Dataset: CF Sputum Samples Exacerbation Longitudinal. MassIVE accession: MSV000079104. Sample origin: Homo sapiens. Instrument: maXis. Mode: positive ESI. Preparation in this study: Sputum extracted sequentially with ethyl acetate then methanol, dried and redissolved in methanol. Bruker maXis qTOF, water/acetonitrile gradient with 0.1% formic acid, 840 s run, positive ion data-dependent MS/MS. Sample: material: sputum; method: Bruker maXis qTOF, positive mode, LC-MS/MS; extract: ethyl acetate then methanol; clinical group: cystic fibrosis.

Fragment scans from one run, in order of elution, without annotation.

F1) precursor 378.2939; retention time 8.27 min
          mz  rel. int. %
-------------------------
      95.088           18
     112.029          100
     113.034           17
     121.031           21
     127.154           24
     141.172           22
     184.081           20
     191.030           17
     205.034           18
     207.989           19
     223.050           50
     224.050           28
     245.164           73
     262.902           18
     295.196           30
     313.200           34
     325.209           18
     339.232           32
     341.248           17
     341.309           61
     357.186           17
     359.254           42

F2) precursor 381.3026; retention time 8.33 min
          mz  rel. int. %
-------------------------
     112.028           43
     112.999           38
     113.030           30
     114.022           41
     121.031           31
     131.002           83
     132.004           35
     134.010           41
     149.012           69
     223.055           60
     223.098           36
     227.117           29
     229.149           30
     233.116           31
     280.162           30
     321.048           38
     323.230           36
     324.228           31
     331.212           31
     341.243          100
     342.242           39
     359.405           30

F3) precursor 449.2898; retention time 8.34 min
          mz  rel. int. %
-------------------------
     100.031           20
     137.022           15
     137.064           12
     149.010           14
     209.078           17
     307.222           15
     309.140           14
     323.225           12
     329.239           60
     329.306           12
     333.247           14
     339.217           12
     353.214           15
     359.260           14
     378.962           12
     381.301          100
     381.469           17
     382.306           41
     383.290           17
     391.213           12
     393.196           12
     403.277           13

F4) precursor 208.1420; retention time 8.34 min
          mz  rel. int. %
-------------------------
      87.043           18
      98.977           78
     100.991           41
     109.101           47
     112.992           35
     113.999           45
     131.002          100
     132.996           36
     133.017            8
     134.996           47
     149.020           55
     150.015           25
     150.127           36
     152.109           38
     167.022           46
     174.134           39

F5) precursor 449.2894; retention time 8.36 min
          mz  rel. int. %
-------------------------
     112.025           26
     127.069           26
     149.010           17
     155.049           17
     165.061           15
     192.119           16
     202.087           16
     219.053           16
     222.994           16
     298.993           19
     306.894           16
     327.232           35
     329.161           21
     329.245           44
     330.268           17
     358.846           19
     360.250           23
     363.249           16
     381.307          100
     382.308           55
     392.198           19
     447.311           17

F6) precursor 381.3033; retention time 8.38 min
          mz  rel. int. %
-------------------------
     112.032           60
     116.989           32
     131.004          100
     135.118           28
     149.013           28
     178.050           33
     223.051           33
     224.056           30
     301.006           36
     323.229           46
     324.233           26
     325.230           26
     327.233           35
     331.201           26
     337.244           33
     341.237           62
     342.243           50
     343.240           26
     359.238           81
     360.252           54
     361.267           31
     378.275           33

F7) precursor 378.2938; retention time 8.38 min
          mz  rel. int. %
-------------------------
     110.108           13
     112.029           50
     113.030           13
     131.001           20
     149.017           14
     149.131           14
     217.145           20
     223.051          100
     224.057           20
     226.152           14
     236.161           13
     245.162          100
     246.167           21
     254.165           42
     267.267           15
     323.226           25
     341.240           43
     341.306           13
     342.313           25
     359.251           89
     360.246           20
     378.292           68

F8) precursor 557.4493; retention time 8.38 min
          mz  rel. int. %
-------------------------
     129.991            5
     378.293          100
     378.796           58
     379.297           15
     379.803            9
     398.801            9

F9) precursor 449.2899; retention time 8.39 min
          mz  rel. int. %
-------------------------
     137.024           19
     153.011           17
     158.961           17
     181.093           19
     184.073           24
     195.972           21
     231.105           22
     244.983           20
     323.241           18
     329.236           34
     331.212           23
     337.215           23
     345.225           47
     347.232           17
     359.269           23
     363.248           19
     366.857           23
     371.280           22
     379.276           19
     381.300          100
     382.306           49
     447.248           19

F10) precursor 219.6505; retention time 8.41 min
          mz  rel. int. %
-------------------------
      95.088           25
     100.990           20
     109.097           24
     112.992           19
     131.002          100
     132.849            8
     132.957            9
     138.140           20
     149.010           84
     171.051           22
     172.031           23

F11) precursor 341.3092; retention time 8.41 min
          mz  rel. int. %
-------------------------
      96.080           37
     123.113           23
     124.999           65
     137.059           43
     184.074           62
     193.077           35
     219.094           38
     224.915           10
     252.937           28
     264.270          100
     265.269           48
     269.147           21
     339.228           30

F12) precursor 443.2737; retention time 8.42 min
          mz  rel. int. %
-------------------------
     116.061           24
     135.006           22
     138.061           22
     138.133           26
     139.014           30
     177.087           21
     184.083           33
     222.905           26
     264.288           29
     264.916           26
     295.716           21
     305.212           23
     323.229           67
     324.236           24
     331.214           28
     339.213           21
     341.238          100
     344.198           19
     359.249           65
     377.194           21
     377.269           28
     381.314           25

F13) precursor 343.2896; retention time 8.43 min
          mz  rel. int. %
-------------------------
     102.092           14
     135.128           15
     137.131           15
     169.198           12
     175.144           15
     183.061           13
     184.075          100
     185.078           14
     191.152           15
     192.947           12
     209.207           13
     225.118           16
     230.942           14
     249.948           22
     257.263           12
     264.126           16
     264.270           80
     265.275           16
     323.259           12
     324.212           12
     341.273           15
     341.307           19

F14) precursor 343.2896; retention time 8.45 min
          mz  rel. int. %
-------------------------
     121.106           12
     125.005           14
     140.959           12
     184.075          100
     184.129            4
     185.073           10
     214.086           14
     240.243           10
     264.273           85
     264.932            6
     265.271           14
     301.134           11
     301.210           11
     341.133           12
     341.420            9

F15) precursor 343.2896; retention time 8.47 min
          mz  rel. int. %
-------------------------
      95.088            9
     123.116            8
     125.003           25
     163.146           13
     163.948           10
     184.076          100
     185.076           10
     222.229            8
     256.239            9
     264.272           71
     265.280           17
     278.908            8
     302.171            8
     307.180           10
     336.915            5

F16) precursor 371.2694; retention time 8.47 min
          mz  rel. int. %
-------------------------
     121.106           25
     153.023           20
     162.947           21
     180.960           37
     184.073           24
     202.982           23
     216.984           23
     236.935           26
     239.142           25
     249.788           22
     252.165           23
     261.151           24
     264.268          100
     265.277           21
     269.264           20
     295.195           21
     304.910           24
     362.262           67
     362.764           40
     363.271           28
     365.212           25
     371.268           72

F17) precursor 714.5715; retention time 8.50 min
          mz  rel. int. %
-------------------------
     105.110           11
     184.076          100
     185.077            9
     186.087            9
     186.128           11
     313.279            8
     378.279            8
     390.281           10
     442.932            9
     506.843            8
     550.376           10
     575.506           11
     577.524           15
     578.521            9
     656.731            8
     666.485           19
     667.504           14
     696.185            9
     703.581           55
     704.582           39
     705.577           16
     706.538           14

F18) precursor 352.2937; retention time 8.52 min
          mz  rel. int. %
-------------------------
     125.000           11
     184.076          100
     185.081            5
     264.271           69
     265.272           16

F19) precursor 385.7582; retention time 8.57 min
          mz  rel. int. %
-------------------------
     109.099           71
     121.106           63
     125.133           46
     184.075           44
     231.154           54
     242.067           50
     247.249           42
     249.165           50
     266.064           46
     293.181          100
     294.186           48
     311.190           59
     312.193           46
     330.408           45
     331.210           52
     333.192           44
     363.392           43
     372.285           48
     372.797           62
     373.280           54
     373.796           44
     383.197           45

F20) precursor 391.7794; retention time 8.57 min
          mz  rel. int. %
-------------------------
     149.024           18
     162.949            9
     184.076           10
     211.213            9
     238.134            9
     240.030           12
     252.145            8
     264.272           19
     266.155            8
     331.237            8
     350.742            8
     360.741            9
     362.264           38
     362.764           13
     363.270            8
     371.269          100
     371.771           46
     371.883            8
     372.269            7
     380.272           23
     380.779           16
     382.259            8

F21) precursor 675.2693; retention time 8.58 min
          mz  rel. int. %
-------------------------
     140.964           11
     182.085           10
     184.080           18
     200.959           11
     264.919           10
     270.991           11
     337.102           10
     348.922           12
     367.139           11
     371.173            8
     380.288           14
     388.906            9
     390.851           10
     407.146           28
     408.151           27
     474.386           12
     474.820            9
     482.837           11
     544.365            9
     568.764            9
     668.519           12
     675.271          100

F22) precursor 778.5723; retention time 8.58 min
          mz  rel. int. %
-------------------------
     184.076          100
     233.219           31
     263.057           28
     300.175           30
     363.282           32
     385.289           33
     387.286           27
     389.305           36
     390.284           80
     392.291           40
     616.460           30
     637.568           32
     647.512           47
     720.560           27
     725.550           60
     726.579           39
     737.324           32
     754.534           37
     774.651           35
     775.529           27
     775.594           34
     776.561           59

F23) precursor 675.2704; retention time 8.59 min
          mz  rel. int. %
-------------------------
     104.107            8
     138.054            7
     184.073           19
     219.212            8
     270.988            7
     288.938            7
     309.252            7
     332.945            9
     350.157            7
     407.149           42
     408.150           16
     408.182           10
     442.911            7
     450.317            9
     474.833            7
     555.102            8
     624.839            8
     642.418           12
     642.473            6
     655.322            8
     661.422           15
     675.270          100

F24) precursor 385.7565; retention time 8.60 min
          mz  rel. int. %
-------------------------
     169.016           38
     177.095           47
     183.018           39
     184.083           58
     249.168           53
     262.934           39
     294.174           91
     295.197           72
     303.192           44
     311.193          100
     312.196           43
     313.201           37
     314.873           45
     322.212           39
     329.192           43
     330.213           56
     331.211           41
     335.259           40
     343.751           47
     372.289           44
     372.785           39
     382.336           55

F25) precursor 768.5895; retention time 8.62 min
          mz  rel. int. %
-------------------------
     104.109           13
     146.981           11
     164.010           18
     184.076          100
     361.271            8
     478.326            8
     483.305            6
     625.527           15
     627.530           13
     643.962            6
     667.494            9
     707.503           13
     709.520           28
     711.448            9
     720.720            7
     723.503           12
     725.560           13
     726.580            8
     727.559            7
     749.558           11
     766.550           17
     768.593           19

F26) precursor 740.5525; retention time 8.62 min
          mz  rel. int. %
-------------------------
     146.988           18
     184.075           85
     185.080           35
     200.951           20
     381.303           28
     477.316           20
     480.317           17
     534.280           17
     571.472           25
     572.477           20
     603.537           55
     666.502           23
     682.479           24
     696.447           18
     703.606           19
     725.563          100
     726.566           43
     736.613           21
     737.536           20
     738.542           36
     739.016           18
     740.560           43

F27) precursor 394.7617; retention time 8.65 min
          mz  rel. int. %
-------------------------
     164.994           25
     182.962           24
     235.785           27
     244.138           34
     257.160           29
     267.166           24
     285.188           25
     313.209           35
     321.199           28
     328.173           25
     331.212           44
     339.223           35
     362.763          100
     364.273           28
     366.220           24
     371.273           25
     371.767           57
     372.273           48
     373.254           24
     373.773           28
     381.288           35
     393.219           38

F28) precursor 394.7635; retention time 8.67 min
          mz  rel. int. %
-------------------------
     180.959           26
     184.078           56
     244.140           43
     261.146           29
     262.047           27
     277.149           28
     285.180           27
     303.193           26
     313.209           29
     321.214           55
     339.216           45
     349.234           28
     357.269           27
     362.762           49
     363.265           31
     364.744           27
     365.242           29
     371.769          100
     372.266           30
     372.770           58
     380.265           30
     389.774           27

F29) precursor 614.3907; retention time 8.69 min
          mz  rel. int. %
-------------------------
     126.052           26
     135.003           22
     168.068          100
     172.112           22
     186.076           50
     204.088           52
     226.955           32
     264.270           45
     277.938           26
     282.288           22
     319.236           22
     364.949           29
     366.135           60
     389.134           31
     393.184           24
     395.314           29
     503.509           37
     504.552           30
     505.813           23
     520.509           47
     523.516           22
     540.846           22

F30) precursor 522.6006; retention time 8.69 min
          mz  rel. int. %
-------------------------
     120.987           17
     129.085           13
     184.081           13
     198.970           15
     210.037           18
     236.140           10
     256.271           14
     262.144           15
     292.902           11
     300.896           12
     311.018           12
     337.102           19
     339.290           14
     362.357           14
     362.869           13
     365.284           14
     426.879           11
     474.828           12
     478.321           13
     479.358           15
     492.404           12
     522.602          100

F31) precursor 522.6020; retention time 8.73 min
          mz  rel. int. %
-------------------------
     107.088            8
     135.005            9
     200.926           10
     209.081            9
     240.928            7
     253.149            4
     271.903            5
     290.133            7
     319.904            9
     320.841            8
     339.287            8
     357.227            6
     358.873            4
     380.269           10
     385.182            7
     393.871            6
     403.807            9
     406.017            7
     520.357            6
     520.487            6
     520.542            4
     522.603          100

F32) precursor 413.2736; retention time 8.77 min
          mz  rel. int. %
-------------------------
     125.002           85
     151.153           44
     162.948           57
     201.965           43
     210.970           43
     216.976           83
     221.111           39
     222.014           43
     240.030          100
     242.838           53
     261.165           41
     264.264           93
     313.212           43
     321.217           43
     322.222           41
     333.254           41
     339.222           63
     355.221           41
     357.235           55
     371.265           45
     371.783           44
     411.464           41

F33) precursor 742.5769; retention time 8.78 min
          mz  rel. int. %
-------------------------
     164.009            6
     184.076          100
     185.079            5
     186.076            6
     265.252            6
     321.134            4
     336.928            5
     537.517            5
     542.497            6
     571.479            7
     603.539           26
     604.542           10
     666.487            9
     681.490            5
     683.508            5
     684.502            6
     725.562            8
     726.557            4
     740.554            5
     742.574           10

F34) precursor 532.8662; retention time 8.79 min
          mz  rel. int. %
-------------------------
     150.129           93
     189.126           56
     192.930           78
     197.077           77
     226.946           69
     262.924           62
     264.929           62
     308.913           60
     313.121           66
     314.873           48
     319.232           47
     330.902           77
     336.926           52
     337.215           51
     361.857           66
     381.275           79
     419.889           60
     420.933           53
     464.364          100
     529.516           60
     530.396           45
     531.294           57

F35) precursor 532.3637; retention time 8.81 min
          mz  rel. int. %
-------------------------
     249.187           25
     262.935           24
     339.228           29
     340.229           25
     342.741           27
     362.774           26
     371.169           21
     371.270           55
     371.773           44
     380.275           24
     387.776           22
     390.281           21
     390.775           31
     392.781           50
     397.225           29
     401.299           23
     459.204           23
     465.214           37
     466.229           39
     478.335           22
     506.830           24
     532.366          100

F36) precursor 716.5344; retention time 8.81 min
          mz  rel. int. %
-------------------------
     109.099            7
     124.118            6
     135.118            7
     149.131            6
     184.075          100
     239.245            7
     240.243            6
     265.256            7
     300.889            6
     307.285            7
     313.276            8
     337.273            7
     353.154            7
     355.916            6
     366.899            7
     478.336            6
     542.509            8
     575.514           13
     576.511           11
     577.516           23
     578.519           10
     667.454            6

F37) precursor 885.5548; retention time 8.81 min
          mz  rel. int. %
-------------------------
     226.949           40
     283.025           58
     309.056           38
     361.857           34
     378.761           42
     411.150           38
     506.283           37
     520.596           44
     544.174           38
     566.867           38
     602.551           33
     619.830           34
     626.519           44
     645.787           50
     725.558           36
     739.558           52
     754.546           34
     758.567           34
     814.563           34
     882.597           35
     883.573           44
     885.552          100

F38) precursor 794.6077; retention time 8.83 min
          mz  rel. int. %
-------------------------
     124.998            4
     146.983            5
     183.921            5
     184.075          100
     185.082            6
     589.566            5
     606.554            6
     666.489            6
     725.559           11
     726.568            7
     735.536            9
     736.540            7
     792.585            7
     794.605           22

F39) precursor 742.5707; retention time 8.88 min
          mz  rel. int. %
-------------------------
     164.012            5
     183.169            5
     184.076          100
     185.082            6
     294.943            6
     504.346            4
     601.517           14
     602.531            7
     603.538           27
     604.535            9
     605.558            5
     681.497            5
     697.463            4
     703.470            4
     725.570            4
     740.539            6
     740.561            7
     742.575           13

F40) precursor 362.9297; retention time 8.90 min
          mz  rel. int. %
-------------------------
     132.991           54
     158.965          100
     214.077           34
     226.957           97
     249.156           71
     249.234           50
     272.921           33
     278.908           37
     284.913           37
     289.154           44
     300.885           60
     301.998           17
     302.164           44
     341.229           50
     359.254           32
     361.181           62
     361.343           50

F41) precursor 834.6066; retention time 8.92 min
          mz  rel. int. %
-------------------------
     164.006           12
     184.075          100
     187.109           12
     241.129           12
     362.930           11
     371.890           11
     430.934           12
     443.367           12
     448.372           11
     492.885           13
     493.106           12
     496.870           11
     651.517           13
     688.424           13
     709.512           19
     729.219           13
     763.524           12
     768.586           17
     771.501           14
     818.618           13
     831.571           11
     834.614           23

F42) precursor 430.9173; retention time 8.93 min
          mz  rel. int. %
-------------------------
     104.106           17
     158.965           51
     161.212           13
     210.069           11
     226.953          100
     280.932           18
     293.168            8
     295.945           13
     300.882           19
     301.217           11
     311.299           12
     319.200           12
     321.239           34
     332.209           23
     339.232           18
     350.146           15
     367.204           16
     381.275           21
     386.887           25
     389.255           11
     429.246           13
     429.320           25

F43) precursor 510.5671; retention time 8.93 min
          mz  rel. int. %
-------------------------
     122.093           18
     177.085           21
     184.073           19
     222.908           12
     226.952           13
     236.929           12
     244.899           12
     254.285           34
     259.284           12
     260.298           14
     286.314           15
     312.871           12
     314.884           14
     330.889           12
     372.293           18
     391.776           14
     455.238           19
     464.177           12
     469.281           29
     478.321           14
     508.327           13
     510.566          100

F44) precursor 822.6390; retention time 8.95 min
          mz  rel. int. %
-------------------------
     146.980            7
     184.076          100
     185.081            5
     200.951            5
     226.952            5
     463.234            5
     522.605            6
     549.499            5
     636.781            6
     647.522            5
     687.913            5
     695.492            5
     725.119            5
     754.535           34
     755.549           21
     756.545            5
     759.544            9
     818.640            6
     819.519            5
     819.636            5
     820.621           18
     822.646           19

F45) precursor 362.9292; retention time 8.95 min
          mz  rel. int. %
-------------------------
      91.981           34
     140.999           27
     158.966          100
     176.979           33
     185.116           30
     212.870           33
     216.908           44
     226.953           65
     264.272           27
     278.901           24
     300.150           34
     300.890           39
     301.189            8
     361.006           13
     361.157           31
     361.207           37
     361.381           26

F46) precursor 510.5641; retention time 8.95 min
          mz  rel. int. %
-------------------------
      98.098           10
     136.936           11
     146.981            8
     171.085            6
     237.128            9
     240.268            7
     258.285           10
     264.268            9
     282.322           21
     283.316            8
     286.302            9
     288.326            8
     324.997            6
     383.271            9
     389.275            8
     460.967            8
     476.304            7
     492.563            9
     493.541            7
     495.341           10
     508.350            7
     510.564          100

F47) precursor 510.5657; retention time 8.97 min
          mz  rel. int. %
-------------------------
     136.020           15
     142.951           13
     184.070           14
     222.905           13
     242.919           11
     253.107           13
     255.284           10
     258.279           14
     258.890            9
     282.319           14
     331.908            9
     364.843           14
     371.265           14
     381.286           14
     391.812           12
     392.860           11
     412.204           13
     492.560           18
     492.598           11
     493.560           13
     494.548           12
     510.563          100

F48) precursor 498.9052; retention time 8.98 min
          mz  rel. int. %
-------------------------
      90.979           25
     136.996           25
     156.938           18
     158.965          100
     162.945           23
     189.126           17
     226.957           25
     249.146           21
     262.160           23
     266.902           18
     291.168           19
     297.148           19
     300.885           19
     340.883           14
     341.199           24
     344.833           21
     364.858           14
     443.216           26
     444.218           22
     496.300           43
     497.298           33
     497.389           16

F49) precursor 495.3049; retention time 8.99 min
          mz  rel. int. %
-------------------------
     121.062           15
     136.052           15
     158.965           11
     176.976           13
     199.172           14
     202.922           15
     203.169           14
     209.930           17
     226.949           11
     242.909           10
     311.183            5
     357.208           16
     366.906           11
     370.859           11
     375.267           13
     383.290           11
     405.268           15
     429.345           17
     492.453           12
     495.304          100

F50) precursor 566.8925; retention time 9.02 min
          mz  rel. int. %
-------------------------
     129.053           38
     144.064           34
     146.991           49
     158.970           31
     161.139           22
     222.914           23
     226.953          100
     234.909           27
     270.972           38
     284.291           33
     291.970           24
     302.849           34
     310.310           36
     318.841           24
     414.328           41
     433.234           29
     437.229           22
     445.217           33
     478.818           35
     486.759           25
     522.760           27
     533.825           29

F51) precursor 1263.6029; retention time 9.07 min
          mz  rel. int. %
-------------------------
     263.124           15
     501.173           11
     643.295          100
     644.299           62
     645.298           18
     646.141           12
     726.577           12
     753.576           11
     754.527           10
     768.504           15
     794.529           11
     808.593           10
     814.608           17
     872.265           12
    1062.491           13
    1124.544           12
    1141.647           17
    1162.676           22
    1168.655           22
    1176.936           17
    1192.946           16
    1263.603           12

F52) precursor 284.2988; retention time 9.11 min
          mz  rel. int. %
-------------------------
      97.091           96
      98.096          100
     281.123           77
     284.298           39

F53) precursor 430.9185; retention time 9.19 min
          mz  rel. int. %
-------------------------
      90.976           31
     111.047           32
     140.961           30
     146.986           21
     158.968          100
     161.023           25
     183.061            4
     189.096           27
     226.954           47
     238.113           15
     281.106           12
     300.885           33
     311.304           28
     322.866           31
     340.229           26
     371.230           13
     428.323           20
     429.330           25

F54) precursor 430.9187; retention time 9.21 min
          mz  rel. int. %
-------------------------
     111.117           21
     158.966          100
     159.966           38
     161.030           49
     184.072           65
     218.191            5
     226.954           69
     228.141           37
     300.892           43
     310.208           38
     312.304           43
     350.239           24
     362.865           42
     429.180           33
     429.259           38
     429.341           46

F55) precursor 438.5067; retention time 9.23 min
          mz  rel. int. %
-------------------------
     146.986            4
     186.223            4
     214.251            5
     242.286            6
     242.916            1
     243.288            3
     247.212            3
     250.291            1
     264.113            3
     270.319            4
     315.124            3
     326.232            5
     344.416            1
     346.169            3
     371.177            3
     406.226            5
     438.508          100

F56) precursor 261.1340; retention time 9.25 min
          mz  rel. int. %
-------------------------
     100.991           43
     232.123           48
     248.136           39
     261.132          100

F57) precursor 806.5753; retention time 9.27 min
          mz  rel. int. %
-------------------------
     148.986           22
     183.091           22
     184.077          100
     243.943           20
     341.307           33
     399.201           22
     487.804           20
     505.818           23
     523.588           22
     528.367           22
     557.458           21
     565.375           23
     575.538           21
     623.514           55
     674.548           21
     747.490           30
     747.534           26
     749.524           54
     780.545           24
     782.584           20
     802.464           22
     806.585           87

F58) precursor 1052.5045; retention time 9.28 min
          mz  rel. int. %
-------------------------
     134.998           37
     226.949           24
     466.126           35
     523.593           24
     531.905           29
     598.493           21
     645.569           33
     748.700           23
     751.780           32
     754.538           23
     780.554          100
     780.635           29
     781.562           51
     781.615           54
     808.574           21
     848.531           37
     849.525           25
     852.953           26
     952.673           43
     954.033           29
     956.715           39
    1048.770           21

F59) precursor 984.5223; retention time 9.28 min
          mz  rel. int. %
-------------------------
     200.956           29
     226.952           26
     337.994           27
     469.285           25
     589.269           24
     669.533           27
     692.807           27
     725.773           25
     747.529           23
     780.555          100
     781.564           56
     782.563           24
     795.534           24
     808.576           24
     826.723           24
     848.545           48
     848.588           45
     849.541           39
     898.199           29
     917.658           28
     944.003           29
     944.997           25

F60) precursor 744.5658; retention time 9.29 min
          mz  rel. int. %
-------------------------
     146.003            6
     184.076          100
     185.079           13
     200.956            5
     226.950            7
     337.278            5
     404.919            4
     482.347            4
     504.355            4
     601.523            8
     603.537           28
     604.539            7
     605.545            5
     683.506            6
     703.473            4
     704.490            5

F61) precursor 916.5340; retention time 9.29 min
          mz  rel. int. %
-------------------------
     146.993           14
     216.923           16
     226.957           29
     243.937           13
     381.312           21
     419.245           14
     438.507           14
     653.573           14
     721.493           14
     722.484           17
     725.564           14
     727.779           15
     747.644           14
     768.493           14
     780.561          100
     780.999           15
     781.566           50
     781.791           17
     782.568           43
     783.581           13
     784.832           16
     786.595           14

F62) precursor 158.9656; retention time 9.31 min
          mz  rel. int. %
-------------------------
      91.058           42
     105.047           35
     136.989           35
     143.067           37
     146.084          100

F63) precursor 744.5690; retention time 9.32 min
          mz  rel. int. %
-------------------------
     135.121            5
     146.003            4
     146.987            5
     164.009           12
     175.151            4
     184.075          100
     185.080           16
     201.965            4
     226.951            5
     557.829            4
     601.529            5
     603.541           33
     604.540           16
     605.481            5
     605.542            7
     683.501            6
     703.484            8
     741.574            4
     742.587            5
